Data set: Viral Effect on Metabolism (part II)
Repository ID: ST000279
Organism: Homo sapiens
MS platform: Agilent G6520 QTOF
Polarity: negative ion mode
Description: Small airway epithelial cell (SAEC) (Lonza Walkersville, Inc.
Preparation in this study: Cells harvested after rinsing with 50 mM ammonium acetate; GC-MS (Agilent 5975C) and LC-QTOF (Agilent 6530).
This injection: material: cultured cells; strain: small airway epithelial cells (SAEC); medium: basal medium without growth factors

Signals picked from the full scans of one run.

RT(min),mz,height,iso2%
9.08,402.100,1.6e3,-
9.09,214.045,1.8e3,-
9.09,231.061,1.6e3,-
9.11,674.221,2.9e3,-
9.11,134.897,1.5e3,-
9.11,458.974,1.2e3,-
9.13,732.182,1.7e3,-
9.13,233.001,1.3e3,-
9.14,472.100,3.8e3,-
9.14,214.033,2.4e3,-
9.14,236.066,2.2e3,-
9.14,588.020,1.1e3,-
9.21,532.060,1.5e3,-
9.23,520.159,1.3e3,-
9.23,391.125,1.2e3,-
9.23,347.084,1.1e3,-
9.24,246.980,1.4e3,-
9.24,156.069,1.2e3,-
9.26,209.074,2.3e3,-
9.26,530.060,1.9e3,-
9.26,394.158,1.4e3,-
9.28,181.004,2.7e3,-
9.28,474.111,1.7e3,-
9.29,318.039,2.0e3,-
9.29,241.090,1.6e3,-
9.29,262.063,1.2e3,-
9.33,241.093,1.6e3,-
9.34,434.945,2.5e3,-
9.34,529.116,2.1e3,-
9.34,378.054,1.5e3,-
9.34,254.077,1.2e3,-
9.36,490.906,1.6e3,-
9.36,744.970,1.3e3,-
9.36,289.071,1.1e3,-
9.38,113.035,1.9e3,-
9.41,231.062,2.6e3,-
9.41,956.976,2.1e3,-
9.41,309.083,1.2e3,-
9.41,353.178,1.1e3,-
9.43,527.126,2.9e3,-
